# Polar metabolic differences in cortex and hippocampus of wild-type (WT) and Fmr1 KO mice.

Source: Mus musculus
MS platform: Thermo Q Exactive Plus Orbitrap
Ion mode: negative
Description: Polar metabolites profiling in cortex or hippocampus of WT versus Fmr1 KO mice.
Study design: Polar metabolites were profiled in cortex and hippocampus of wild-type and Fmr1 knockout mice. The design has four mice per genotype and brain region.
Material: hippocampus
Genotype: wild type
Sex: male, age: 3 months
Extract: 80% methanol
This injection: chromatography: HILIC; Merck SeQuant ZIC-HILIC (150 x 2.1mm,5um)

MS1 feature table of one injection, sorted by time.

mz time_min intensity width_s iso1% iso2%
123.019 15.35 5.4e4 12 - -
198.078 15.35 5.3e4 29 - -
99.019 15.35 5.3e4 31 - -
78.958 15.38 4.3e5 9 - -
117.927 15.40 2.7e5 9 - -
90.970 15.43 1.8e5 57 - -
129.091 15.45 3.3e5 6 - -
96.968 15.50 5.0e5 7 - -
115.075 15.50 4.5e5 127 - -
78.958 15.50 4.2e5 7 - -
143.107 15.52 4.4e5 29 - -
129.091 15.52 4.1e5 7 - -
121.028 15.52 2.9e5 16 - -
117.927 15.52 2.4e5 7 - -
162.960 15.52 1.1e5 77 - -
166.053 15.55 3.1e5 15 - -
150.030 15.55 5.6e4 12 - -
96.968 15.57 4.3e5 7 - -
78.958 15.57 4.1e5 9 - -
128.034 15.62 4.7e5 18 - -
91.029 15.62 1.5e5 19 - -
88.039 15.72 3.3e5 10 - -
166.053 15.72 3.2e5 34 - -
78.958 15.74 3.7e5 10 - -
90.970 15.77 1.7e5 13 - -
145.051 15.82 1.4e5 9 - -
129.091 15.89 3.5e5 9 - -
78.958 15.89 3.3e5 6 - -
121.028 15.89 2.9e5 48 - -
94.992 15.89 2.4e5 12 - -
145.051 15.91 3.1e5 4 - -
91.029 15.91 2.0e5 15 - -
134.894 15.91 1.5e5 76 - -
99.019 15.91 7.3e4 13 - -
214.073 15.91 5.2e4 12 - -
128.034 16.01 4.4e5 9 - -
129.091 16.01 3.6e5 6 - -
96.968 16.11 3.7e5 7 - -
78.958 16.11 3.4e5 6 - -
143.107 16.13 3.8e5 19 - -
129.091 16.16 3.5e5 9 - -
128.034 16.18 4.4e5 10 - -
90.970 16.18 1.6e5 19 - -
91.029 16.18 1.4e5 7 - -
162.959 16.21 1.1e5 26 - -
131.035 16.21 1.0e5 20 - -
129.091 16.23 3.5e5 12 - -
166.053 16.28 3.2e5 7 - -
78.958 16.30 3.1e5 4 - -
128.034 16.38 4.1e5 9 - -
166.053 16.40 2.9e5 6 - -
